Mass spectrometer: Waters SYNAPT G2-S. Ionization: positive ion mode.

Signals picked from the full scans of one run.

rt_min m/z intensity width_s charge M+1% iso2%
14.62 326.371 6.8e2 9 - - -
14.62 589.200 6.5e2 8 - - -
14.62 786.727 5.2e2 3 - - -
14.62 551.255 8.5e2 3 - - -
14.62 726.347 6.7e2 3 - - -
14.62 471.174 5.9e2 12 - - -
14.62 329.100 9.2e2 13 - - -
14.62 895.436 5.6e2 5 - - -
14.62 228.084 5.0e2 2 - - -
14.63 675.306 9.6e2 2 1 59 -
14.63 361.135 6.5e2 10 - - -
14.63 183.082 5.8e2 4 - - -
14.63 895.448 5.2e2 5 - - -
14.63 702.297 5.1e2 2 - - -
14.63 635.299 8.6e2 13 - - -
14.63 462.197 7.8e2 5 - - -
14.63 693.334 4.9e2 2 - - -
14.64 480.209 1.0e3 7 - - -
14.64 565.261 7.0e2 3 - - -
14.64 551.245 6.6e2 6 - - -
14.64 523.235 6.0e2 3 - - -
14.64 286.305 5.6e2 11 - - -
14.64 533.216 5.4e2 7 - - -
14.64 886.436 5.3e2 5 - - -
14.64 236.087 5.2e2 10 - - -
14.64 791.391 4.9e2 4 - - -
14.64 616.249 7.5e2 10 - - -
14.64 431.157 6.4e2 14 - - -
14.64 742.294 6.2e2 4 - - -
14.64 631.272 5.9e2 21 - - -
14.64 815.399 5.4e2 2 - - -
14.64 773.336 5.2e2 1 - - -
14.65 758.318 6.6e2 6 - - -
14.65 728.347 6.3e2 7 - - -
14.65 739.378 5.2e2 2 - - -
14.65 418.163 4.9e2 3 - - -
14.66 762.361 7.4e2 3 - - -
14.66 648.286 7.2e2 9 - - -
14.66 486.179 7.0e2 14 - - -
14.66 780.379 5.1e2 5 - - -
14.66 788.391 8.2e2 10 1 73 -
14.66 557.216 7.4e2 20 - - -
14.66 759.309 7.0e2 6 - - -
14.66 649.282 6.7e2 3 - - -
14.66 670.316 5.3e2 4 - - -
14.67 769.357 6.8e2 7 - - -
14.67 786.388 6.2e2 3 - - -
14.67 491.208 5.7e2 5 - - -
14.67 738.363 5.3e2 5 - - -
14.68 739.362 8.2e2 4 - - -
14.68 471.109 6.4e2 8 - - -
14.68 716.306 6.3e2 3 - - -
14.68 410.170 5.1e2 4 - - -
14.68 635.292 9.1e2 6 - - -
14.68 524.217 8.9e2 5 - - -
14.68 905.445 8.4e2 5 - - -
14.68 502.193 8.0e2 4 - - -
14.68 803.405 7.3e2 5 - - -
14.68 906.241 5.4e2 4 - - -
14.68 494.223 5.1e2 6 - - -
14.69 324.142 9.4e2 8 - - -
14.69 816.376 7.7e2 22 - - -
14.69 647.291 6.0e2 6 - - -
14.69 657.319 5.8e2 4 - - -
14.70 757.268 6.4e2 16 - - -
14.70 503.209 5.9e2 3 - - -
14.70 228.086 5.1e2 6 - - -
14.71 799.391 8.3e2 3 - - -
14.71 834.412 6.9e2 4 - - -
14.71 789.379 6.3e2 4 - - -
14.71 860.426 6.2e2 4 - - -
14.71 833.411 5.2e2 5 - - -
14.71 834.223 5.1e2 3 - - -
14.72 529.879 7.7e2 9 - - -
14.72 839.416 5.5e2 7 - - -
14.73 329.100 1.0e3 8 - - -
14.73 576.258 7.0e2 12 - - -
14.74 674.296 8.5e2 4 - - -
14.74 669.318 5.4e2 4 - - -
14.74 810.402 1.0e3 10 - - -
14.74 974.486 5.9e2 5 - - -
14.74 617.237 5.6e2 8 - - -
14.74 591.269 5.2e2 6 - - -
14.74 296.288 5.0e2 9 - - -
14.77 439.211 6.3e2 10 - - -
14.77 687.285 6.3e2 27 - - -
14.77 667.328 5.4e2 6 - - -
14.77 895.442 5.3e2 13 - - -
14.77 518.165 8.4e2 11 - - -
14.77 533.222 6.8e2 4 - - -
14.77 489.200 6.3e2 12 - - -
14.77 704.353 7.6e2 9 - - -
14.77 462.199 6.6e2 3 - - -
14.77 758.321 5.1e2 11 - - -
14.78 324.150 6.0e2 4 - - -
14.78 868.434 4.9e2 2 - - -
14.79 801.306 1.1e3 11 - - -
14.79 785.335 9.9e2 9 - - -
14.79 715.299 8.9e2 12 - - -
14.79 670.323 6.3e2 2 - - -
14.79 546.198 5.1e2 7 - - -
14.79 433.155 8.4e2 13 - - -
14.79 604.264 7.7e2 2 - - -
14.79 351.149 7.1e2 14 - - -
14.79 859.427 6.5e2 7 2 91 -
14.79 687.183 5.7e2 5 - - -
14.79 648.289 5.0e2 3 - - -
14.79 647.292 4.9e2 2 - - -
14.80 696.346 7.4e2 5 - - -
14.80 485.198 5.7e2 1 - - -
14.80 848.405 5.6e2 5 - - -
14.80 719.311 5.4e2 6 - - -
14.81 524.218 8.2e2 5 - - -
14.81 533.221 7.4e2 3 - - -
14.81 556.233 6.8e2 13 - - -
14.81 687.285 5.4e2 4 - - -
14.81 272.090 5.4e2 10 - - -
14.81 620.975 5.3e2 4 - - -
14.81 449.190 5.2e2 2 - - -
14.81 812.331 7.2e2 14 - - -
14.81 396.190 6.7e2 14 - - -
14.81 723.350 6.5e2 4 - - -
14.81 471.171 6.0e2 15 - - -
14.81 505.223 5.8e2 3 - - -
14.81 813.397 5.5e2 4 - - -
14.81 660.237 5.4e2 3 - - -
14.81 809.396 5.4e2 8 - - -
14.81 510.247 6.9e2 20 - - -
14.81 418.147 6.2e2 2 - - -
14.82 706.334 7.3e2 10 - - -
14.82 589.200 6.5e2 6 - - -
14.82 453.181 5.4e2 18 - - -
14.82 600.281 5.4e2 2 - - -
14.82 489.181 5.3e2 13 - - -
14.82 823.909 5.3e2 2 - - -
14.82 777.361 5.1e2 4 - - -
14.83 374.137 7.5e2 2 - - -
14.83 471.111 5.4e2 3 - - -
14.83 686.232 8.0e2 12 - - -
14.83 834.411 6.9e2 6 - - -
14.83 295.125 5.1e2 4 - - -
14.84 444.168 8.8e2 3 - - -
14.84 635.295 8.2e2 12 - - -
14.84 347.307 6.7e2 10 - - -
14.84 599.779 6.3e2 8 - - -
14.84 268.296 5.8e2 3 - - -
14.84 241.268 5.3e2 10 - - -
14.84 156.959 6.5e2 14 - - -
14.84 813.330 5.7e2 3 - - -
14.84 894.941 5.1e2 7 - - -
14.85 391.146 9.9e2 11 - - -
14.85 280.113 7.7e2 11 - - -
14.85 608.296 7.6e2 8 - - -
14.85 352.207 5.5e2 14 - - -
14.85 564.267 5.3e2 3 - - -
14.85 415.162 5.2e2 5 - - -
14.85 577.238 1.0e3 4 - - -
14.85 493.227 8.9e2 5 - - -
14.85 485.196 6.5e2 8 - - -
14.85 261.075 5.4e2 3 - - -
14.85 523.231 5.2e2 12 - - -
14.85 545.216 5.1e2 6 - - -
14.86 740.360 6.5e2 4 - - -
14.86 158.948 5.6e2 27 - - -
14.87 701.307 8.4e2 6 - - -
14.87 578.248 6.1e2 7 - - -
14.87 246.075 5.1e2 18 - - -
14.88 326.373 6.3e2 16 - - -
14.88 328.315 5.1e2 5 - - -
14.89 739.372 7.5e2 4 - - -
14.90 741.298 9.7e2 5 - - -
14.90 502.190 7.7e2 13 - - -
14.90 462.192 5.3e2 3 - - -
14.90 470.127 5.3e2 8 - - -
14.91 416.147 5.8e2 5 - - -
14.91 810.406 8.6e2 3 - - -
14.91 560.220 8.1e2 7 - - -
14.91 687.288 6.0e2 6 - - -
14.91 578.242 5.5e2 4 - - -
14.91 600.281 5.0e2 4 - - -
14.91 459.466 9.7e2 32 - - -
14.91 631.260 8.3e2 5 - - -
14.91 275.089 8.1e2 7 - - -
14.91 757.270 5.5e2 7 - - -
14.91 462.199 5.5e2 4 - - -
14.91 817.396 5.0e2 2 - - -
14.92 739.369 6.4e2 7 - - -
14.92 147.009 5.2e2 21 - - -
14.93 557.218 8.8e2 5 - - -
14.93 647.299 5.7e2 9 - - -
14.93 536.154 5.7e2 13 - - -
14.93 719.315 5.4e2 5 - - -
14.93 515.206 7.8e2 13 - - -
14.93 670.260 7.6e2 19 - - -
14.93 576.260 6.8e2 10 - - -
14.94 546.906 8.3e2 2 - - -
14.94 480.210 6.7e2 9 - - -
14.94 338.157 6.1e2 45 - - -
14.94 834.234 5.6e2 4 - - -
14.94 538.261 4.9e2 2 - - -
